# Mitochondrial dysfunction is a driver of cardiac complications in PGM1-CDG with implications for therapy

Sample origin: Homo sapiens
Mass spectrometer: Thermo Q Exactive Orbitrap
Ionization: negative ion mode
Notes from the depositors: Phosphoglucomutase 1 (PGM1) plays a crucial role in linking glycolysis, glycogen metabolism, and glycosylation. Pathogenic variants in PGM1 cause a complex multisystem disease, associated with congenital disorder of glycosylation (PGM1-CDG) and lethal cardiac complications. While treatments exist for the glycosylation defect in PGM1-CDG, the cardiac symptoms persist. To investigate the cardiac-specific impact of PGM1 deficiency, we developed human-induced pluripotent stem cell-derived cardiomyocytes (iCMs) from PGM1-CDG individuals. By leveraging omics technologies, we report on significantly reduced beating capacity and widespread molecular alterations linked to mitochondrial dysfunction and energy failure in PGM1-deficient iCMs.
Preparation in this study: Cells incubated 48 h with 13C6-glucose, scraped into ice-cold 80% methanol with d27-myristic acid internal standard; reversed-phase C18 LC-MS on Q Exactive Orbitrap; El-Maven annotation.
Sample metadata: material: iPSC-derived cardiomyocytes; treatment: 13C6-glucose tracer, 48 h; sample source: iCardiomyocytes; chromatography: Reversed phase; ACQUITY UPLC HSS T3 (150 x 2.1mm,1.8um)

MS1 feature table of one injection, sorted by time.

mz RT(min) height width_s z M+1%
116.929 16.12 1.6e7 4 - -
175.061 16.13 1.6e7 23 1 7
119.035 16.13 5.0e6 6 - -
295.004 16.13 4.8e5 23 - -
191.016 16.15 6.4e5 10 - -
191.016 16.15 5.8e5 6 - -
119.035 16.22 4.5e6 5 - -
172.098 16.26 3.2e6 44 - -
119.035 16.28 4.8e6 8 - -
116.929 16.32 1.5e7 2 - -
131.071 16.38 1.9e6 46 1 6
157.087 16.44 8.5e6 20 - -
133.014 16.44 6.0e6 6 - -
180.103 16.44 5.7e5 71 - -
119.035 16.49 5.0e6 13 - -
159.103 16.50 1.3e7 6 - -
100.934 16.50 6.1e6 14 - -
116.921 16.52 3.5e6 62 - -
198.114 16.52 1.7e6 71 - -
270.135 16.59 1.8e6 55 1 14
155.072 16.64 8.7e6 6 - -
214.145 16.66 6.4e5 74 - -
130.944 16.69 1.4e7 45 - -
155.072 16.69 9.6e6 4 - -
133.014 16.69 6.2e6 22 - -
119.035 16.69 5.1e6 7 - -
132.924 16.69 3.9e6 36 - -
157.087 16.71 9.8e6 4 1 8
187.098 16.72 3.9e6 76 - -
157.087 16.74 9.2e6 3 1 9
369.275 16.85 5.1e5 31 - -
288.181 16.86 2.2e6 100 1 16
119.035 16.88 4.2e6 5 - -
352.158 16.88 9.7e5 79 - -
155.072 16.91 1.1e7 12 1 9
159.030 16.91 2.1e6 34 1 7
133.014 16.92 6.1e6 26 - -
132.924 16.92 3.9e6 28 - -
116.921 16.92 3.7e6 11 - -
111.082 16.93 3.3e6 34 1 7
205.035 16.94 1.3e6 21 - -
192.067 16.99 3.1e6 17 1 11
141.017 17.00 1.3e7 18 - -
160.106 17.00 5.2e6 36 1 4
119.035 17.00 4.9e6 5 - -
224.129 17.00 8.5e5 44 - -
129.056 17.03 8.7e6 5 - -
119.035 17.03 4.1e6 3 - -
241.106 17.03 8.6e5 21 - -
141.017 17.08 1.3e7 20 - -
129.056 17.09 1.4e7 2 - -
119.035 17.09 4.2e6 2 - -
168.103 17.13 6.8e5 54 1 12
100.934 17.18 6.1e6 14 - -
145.087 17.21 7.8e6 8 - -
258.135 17.23 6.9e5 78 - -
145.087 17.24 8.4e6 2 - -
143.108 17.27 2.6e6 58 - -
145.087 17.28 9.4e6 10 - -
172.992 17.29 1.1e6 16 - -
132.924 17.31 3.4e6 2 - -
143.108 17.31 2.8e6 20 - -
211.059 17.33 7.3e5 22 - -
203.002 17.34 5.1e5 16 - -
159.103 17.38 1.4e7 6 - -
119.035 17.42 5.1e6 9 - -
121.030 17.45 2.9e6 15 - -
141.017 17.46 1.1e7 12 - -
145.087 17.48 1.2e7 5 - -
116.929 17.49 1.5e7 4 - -
145.087 17.52 1.3e7 14 1 8
132.924 17.52 3.4e6 12 - -
116.921 17.56 3.3e6 47 - -
130.944 17.57 1.4e7 13 - -
100.934 17.57 5.8e6 8 - -
133.014 17.57 5.4e6 21 - -
132.924 17.57 3.4e6 6 - -
144.067 17.57 3.4e6 33 - -
165.019 17.57 2.1e6 23 - -
142.124 17.57 1.5e6 174 - -
121.030 17.60 3.0e6 6 - -
289.068 17.60 1.0e6 20 1 13
119.035 17.61 4.6e6 5 - -
286.129 17.61 1.4e6 46 - -
170.082 17.62 4.4e6 6 - -
116.929 17.64 1.6e7 4 - -
100.934 17.65 5.6e6 4 - -
141.017 17.67 9.6e6 4 - -
325.065 17.71 2.6e6 20 1 12
129.056 17.72 1.5e7 3 - -
100.934 17.73 5.6e6 17 - -
285.073 17.73 2.7e6 18 1 13
403.009 17.74 2.6e6 12 1 7
607.175 17.74 4.8e5 8 - -
141.017 17.76 9.8e6 5 - -
481.978 17.76 8.9e5 26 - -
401.060 17.76 5.7e5 18 - -
116.929 17.78 1.5e7 4 - -
192.023 17.78 4.9e5 23 - -
132.924 17.79 3.5e6 36 - -
130.944 17.82 1.2e7 22 - -
119.035 17.82 4.6e6 12 - -
521.984 17.84 7.1e5 29 - -
116.929 17.90 1.6e7 3 - -
141.017 17.90 1.1e7 9 - -
113.061 17.90 1.1e6 31 - -
167.035 17.93 7.8e6 21 1 8
157.051 17.93 3.4e6 29 - -
170.082 17.96 9.0e6 37 1 8
119.035 17.96 4.7e6 5 - -
482.962 17.97 2.1e6 33 - -
116.929 18.03 1.6e7 6 - -
130.059 18.03 3.4e6 25 1 9
175.098 18.08 4.5e6 29 - -
211.059 18.09 7.8e5 23 1 10
101.061 18.11 1.2e6 102 - -
100.934 18.12 5.7e6 15 - -
116.929 18.13 1.6e7 4 - -
128.108 18.14 6.4e5 29 - -
119.035 18.15 4.3e6 9 - -
274.166 18.15 1.5e6 46 - -
159.066 18.19 1.6e6 39 - -
212.075 18.20 1.6e7 5 - -
119.035 18.23 4.5e6 5 - -
200.859 18.25 4.6e5 42 - -
212.075 18.28 1.5e7 9 - -
505.989 18.31 8.6e6 29 1 11
130.944 18.32 1.2e7 23 - -
303.192 18.32 4.8e5 49 - -
133.014 18.33 5.5e6 89 - -
159.103 18.33 3.8e6 10 - -
132.924 18.33 3.4e6 33 - -
141.017 18.34 1.5e7 4 - -
119.035 18.36 4.4e6 10 - -
212.075 18.43 1.5e7 3 - -
527.971 18.43 1.3e6 32 - -
116.929 18.44 1.5e7 11 - -
212.075 18.48 1.5e7 4 - -
154.124 18.50 5.2e5 35 - -
137.025 18.51 6.8e5 29 - -
159.103 18.57 4.1e6 11 - -
212.075 18.59 1.5e7 6 - -
130.944 18.62 1.3e7 18 - -
119.035 18.62 5.2e6 20 - -
240.124 18.64 7.9e5 25 1 14
99.045 18.65 1.1e6 76 - -
171.066 18.68 3.8e6 20 1 9
212.075 18.70 1.5e7 7 - -
141.092 18.78 3.5e6 27 - -
143.071 18.78 1.6e6 43 1 7
195.150 18.79 4.7e5 36 - -
119.035 18.80 4.3e6 8 - -
230.140 18.80 7.1e5 33 1 14
240.124 18.84 4.9e5 12 - -
212.075 18.87 1.6e7 11 - -
116.921 18.95 3.1e6 15 - -
147.030 18.95 2.4e6 209 - -
186.114 18.98 4.3e6 37 1 10
129.020 19.00 6.0e5 120 - -
119.035 19.02 4.8e6 16 - -
185.082 19.03 9.8e5 33 - -
210.150 19.05 3.1e6 24 1 12
212.075 19.06 1.5e7 5 - -
663.114 19.06 5.8e5 12 1 26
355.259 19.08 9.9e5 27 - -
284.223 19.08 9.2e5 29 1 19
328.249 19.09 5.2e5 27 - -
371.291 19.09 4.9e5 25 1 31
357.275 19.10 8.2e5 28 - -
130.944 19.11 1.5e7 30 - -
132.924 19.11 4.1e6 21 - -
401.338 19.11 6.8e5 27 1 26
159.103 19.12 5.5e6 31 - -
113.022 19.12 1.2e6 67 - -
141.092 19.13 4.9e6 21 - -
295.202 19.13 8.2e5 24 - -
282.207 19.13 5.0e5 30 - -
212.075 19.14 1.6e7 6 - -
99.007 19.14 5.1e5 73 - -
181.010 19.15 7.2e5 30 - -
289.101 19.18 5.3e5 18 - -
263.012 19.20 5.8e5 33 - -
212.075 19.21 1.5e7 3 - -
100.934 19.22 9.2e6 61 - -
147.030 19.28 1.4e6 8 - -
685.096 19.29 5.0e5 21 - -
302.051 19.30 7.6e6 23 1 12
424.047 19.30 6.4e5 20 - -
342.043 19.31 7.9e6 20 1 10
240.051 19.32 1.2e6 23 1 12
110.025 19.32 7.6e5 24 - -
364.025 19.32 6.0e5 21 - -
119.035 19.33 5.6e6 124 - -
368.153 19.37 2.2e6 25 1 14
345.275 19.37 5.9e5 27 - -
101.934 19.38 1.1e6 149 - -
223.020 19.39 5.7e6 49 - -
98.939 19.39 5.8e5 111 - -
99.926 19.41 3.4e6 248 - -
147.030 19.41 7.1e5 4 - -
